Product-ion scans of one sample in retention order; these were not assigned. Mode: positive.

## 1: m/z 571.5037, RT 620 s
{"peaks": [[71.0482, 5], [124.0210, 5], [181.0600, 5], [200.9312, 7], [237.0902, 5], [238.0976, 8], [240.1119, 5], [437.1875, 6], [439.1920, 6], [489.9468, 6], [495.2705, 5], [568.5653, 6], [569.4888, 30], [571.5037, 100]]}

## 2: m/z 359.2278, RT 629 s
{"peaks": [[117.0428, 8], [213.1072, 6], [301.2022, 5], [302.1684, 4], [315.1486, 6], [342.1933, 4], [357.1923, 32], [359.2283, 100]]}

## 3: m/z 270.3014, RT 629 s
{"peaks": [[81.0353, 4], [102.0972, 4], [105.0409, 4], [186.2001, 31], [226.2346, 22], [227.2387, 5], [270.3009, 100]]}

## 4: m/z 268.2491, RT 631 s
{"peaks": [[85.0680, 19], [121.0759, 16], [133.0734, 16], [137.0690, 16], [157.0768, 14], [186.2021, 89], [226.2365, 100], [227.2385, 20], [268.2464, 14]]}

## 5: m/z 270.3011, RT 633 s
{"peaks": [[102.0957, 4], [186.1996, 42], [187.2048, 11], [204.0419, 4], [226.2342, 21], [230.1244, 4], [231.1069, 4], [268.2460, 4], [270.2999, 100]]}

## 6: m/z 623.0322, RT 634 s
{"peaks": [[287.9344, 6], [289.9299, 8], [290.9147, 4], [331.9442, 7], [351.9513, 10], [353.9482, 4], [373.9561, 6], [393.9596, 16], [395.9597, 4], [413.9712, 15], [415.9636, 14], [455.9802, 15], [457.9767, 7], [475.9917, 15], [477.9836, 36], [540.0048, 87], [541.0063, 11], [558.0145, 21], [619.5345, 6], [620.5323, 6], [623.0319, 100]]}

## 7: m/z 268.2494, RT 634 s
{"peaks": [[83.0500, 17], [184.1842, 13], [186.2009, 100], [226.2349, 30], [268.2476, 13]]}

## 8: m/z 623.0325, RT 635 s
{"peaks": [[269.9204, 5], [274.9161, 5], [289.9321, 6], [290.9118, 7], [329.9466, 5], [331.9418, 12], [351.9518, 8], [353.9462, 6], [391.9643, 6], [393.9626, 19], [413.9692, 11], [415.9660, 15], [455.9833, 19], [457.9747, 8], [475.9899, 25], [477.9851, 41], [540.0039, 84], [541.0089, 6], [558.0125, 42], [619.5267, 7], [620.5286, 6], [623.0319, 100]]}

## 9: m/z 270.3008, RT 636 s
{"peaks": [[121.0702, 3], [142.1312, 4], [148.0629, 6], [184.1868, 4], [186.2005, 44], [187.2004, 4], [204.0380, 3], [226.2344, 14], [227.2403, 7], [230.1216, 4], [270.3014, 100]]}

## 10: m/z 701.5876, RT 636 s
{"peaks": [[83.0515, 34], [97.0689, 51], [109.0712, 39], [123.0127, 31], [135.0912, 32], [145.0811, 26], [147.0956, 70], [159.0941, 52], [173.1080, 29], [201.1457, 41], [226.9334, 54], [237.1328, 39], [255.1966, 35], [311.2635, 51], [319.1739, 32], [359.2220, 26], [409.3777, 100], [631.5699, 43], [698.5353, 29], [698.6273, 45], [699.5364, 35], [699.5956, 89]]}

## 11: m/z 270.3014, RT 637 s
{"peaks": [[102.0967, 7], [158.0765, 3], [186.2000, 45], [226.2341, 11], [270.3016, 100]]}

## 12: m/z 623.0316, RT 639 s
{"peaks": [[125.9617, 6], [287.9358, 5], [289.9320, 9], [331.9439, 6], [333.9390, 6], [349.9516, 5], [351.9536, 7], [393.9639, 24], [395.9593, 5], [413.9699, 12], [415.9662, 11], [455.9830, 16], [457.9800, 8], [475.9888, 16], [477.9866, 28], [540.0034, 100], [541.0062, 14], [558.0147, 34], [559.0209, 5], [620.5320, 4], [621.4173, 4], [623.0323, 95]]}

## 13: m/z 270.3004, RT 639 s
{"peaks": [[100.0811, 3], [102.0974, 4], [109.0715, 3], [184.1851, 5], [186.2003, 30], [187.2026, 4], [226.2375, 13], [227.2383, 7], [253.1280, 3], [254.2258, 3], [270.3016, 100]]}

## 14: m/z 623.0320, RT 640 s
{"peaks": [[289.9297, 5], [311.9403, 4], [331.9419, 10], [333.9334, 5], [351.9498, 3], [373.9524, 3], [393.9603, 13], [395.9638, 4], [413.9665, 10], [415.9674, 9], [416.9484, 4], [455.9845, 11], [457.9782, 4], [475.9902, 14], [477.9846, 20], [478.9841, 5], [540.0047, 67], [541.0060, 10], [558.0181, 24], [559.0249, 3], [620.5302, 4], [623.0314, 100]]}

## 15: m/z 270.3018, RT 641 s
{"peaks": [[83.0512, 4], [100.0799, 5], [102.0978, 7], [128.1157, 3], [184.1834, 9], [186.2003, 47], [187.2028, 8], [188.2056, 4], [226.2357, 18], [227.2401, 10], [270.3018, 100]]}

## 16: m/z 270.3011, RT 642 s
{"peaks": [[102.0972, 6], [148.0614, 3], [159.0961, 3], [184.1820, 4], [186.2012, 32], [187.2034, 7], [226.2361, 12], [254.2385, 5], [270.3013, 100]]}

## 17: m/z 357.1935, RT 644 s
{"peaks": [[95.0502, 10], [115.9356, 16], [223.0746, 16], [299.1797, 12], [341.1977, 20], [355.1795, 85], [355.2152, 47], [355.2749, 13], [357.1916, 100]]}

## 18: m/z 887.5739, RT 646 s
{"peaks": [[531.2353, 10], [532.2420, 5], [549.2408, 5], [550.2582, 4], [559.2286, 9], [560.2297, 3], [590.2475, 4], [591.2589, 100], [592.2632, 44], [593.2601, 9], [608.2640, 11], [609.2695, 45], [610.2757, 18], [611.2764, 3], [759.5347, 6], [818.6032, 9], [869.5574, 18], [870.5734, 9], [884.6866, 4], [885.5861, 4], [885.7287, 4], [887.5707, 16]]}

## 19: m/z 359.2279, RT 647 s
{"peaks": [[131.0511, 5], [357.1552, 4], [357.1928, 37], [359.2298, 100]]}

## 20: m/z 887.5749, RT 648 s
{"peaks": [[515.2413, 3], [531.2343, 10], [532.2413, 5], [548.2402, 5], [549.2446, 9], [550.2448, 5], [559.2330, 10], [560.2291, 3], [591.2599, 100], [592.2623, 47], [593.2607, 10], [608.2659, 14], [609.2708, 54], [610.2734, 19], [611.2765, 5], [759.5274, 3], [818.6084, 6], [869.5678, 10], [870.5654, 7], [884.7003, 3], [885.7098, 3], [887.5692, 24]]}

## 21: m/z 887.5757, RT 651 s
{"peaks": [[531.2384, 12], [532.2371, 3], [548.2465, 5], [549.2471, 9], [550.2553, 3], [559.2324, 11], [560.2360, 4], [591.2602, 100], [592.2620, 39], [593.2666, 9], [608.2645, 15], [609.2690, 50], [610.2731, 18], [611.2701, 4], [612.2833, 2], [759.5270, 2], [818.6065, 3], [819.6097, 2], [869.5598, 11], [870.5728, 8], [871.5659, 2], [887.5788, 20]]}

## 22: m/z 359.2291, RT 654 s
{"peaks": [[158.9352, 6], [191.0857, 5], [295.1416, 5], [357.1937, 38], [359.2289, 100]]}

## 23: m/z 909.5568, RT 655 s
{"peaks": [[226.9325, 2], [511.2458, 2], [515.2389, 3], [537.2243, 19], [538.2232, 8], [555.2340, 23], [556.2406, 14], [557.2426, 3], [570.2592, 4], [581.2140, 17], [587.2634, 18], [588.2656, 9], [613.2417, 11], [614.2391, 4], [630.2369, 3], [631.2517, 94], [632.2536, 60], [633.2586, 8], [634.2755, 3], [905.5554, 2], [907.7451, 3], [909.5553, 100]]}

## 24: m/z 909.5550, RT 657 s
{"peaks": [[437.1410, 3], [537.2288, 29], [538.2280, 14], [539.2435, 3], [555.2380, 32], [556.2319, 7], [571.2308, 4], [581.2161, 21], [582.2217, 7], [587.2639, 16], [588.2654, 8], [599.2286, 3], [613.2368, 16], [614.2503, 9], [627.2313, 5], [629.2500, 4], [631.2534, 100], [632.2567, 42], [633.2585, 13], [906.6533, 3], [907.6986, 3], [909.5580, 86]]}

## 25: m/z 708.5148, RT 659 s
{"peaks": [[123.0131, 2], [341.1984, 1], [363.1727, 2], [383.1305, 2], [439.1988, 11], [440.2000, 4], [495.2622, 82], [496.2642, 24], [497.2692, 3], [551.3281, 91], [552.3317, 33], [553.3326, 7], [607.3909, 100], [608.3936, 36], [609.3965, 12], [610.4125, 2], [663.4550, 70], [664.4578, 32], [665.4616, 11], [705.4935, 3], [706.0189, 2], [708.5150, 3]]}

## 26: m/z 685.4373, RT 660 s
{"peaks": [[685.4372, 100]]}

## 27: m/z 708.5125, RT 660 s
{"peaks": [[383.1328, 2], [439.1983, 20], [440.1967, 3], [441.1968, 1], [495.1969, 2], [495.2630, 90], [496.2657, 28], [497.2731, 5], [551.3260, 100], [552.3293, 39], [553.3318, 7], [554.3350, 2], [607.3906, 97], [608.3948, 46], [609.3964, 7], [610.4078, 3], [663.4550, 75], [664.4581, 43], [665.4617, 10], [666.4707, 3], [708.5058, 3]]}

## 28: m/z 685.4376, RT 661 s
{"peaks": [[685.4373, 100]]}

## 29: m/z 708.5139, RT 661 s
{"peaks": [[383.1337, 2], [439.1981, 15], [440.1992, 3], [495.2631, 88], [496.2661, 24], [497.2694, 5], [551.3267, 100], [552.3307, 37], [553.3339, 7], [607.3904, 99], [608.3939, 41], [609.3978, 9], [610.3989, 1], [663.4547, 77], [664.4587, 36], [665.4604, 7], [708.5123, 2]]}

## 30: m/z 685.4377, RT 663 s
{"peaks": [[685.4373, 100]]}

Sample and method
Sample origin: Sarcophyton glaucum
Acquired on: maXis
Material: soft coral, dried
Method: C18 reverse phase, ESI positive, maXis
Extract: dichloromethane-methanol (1:1)
Setting: marine, 5-30 m depth
Data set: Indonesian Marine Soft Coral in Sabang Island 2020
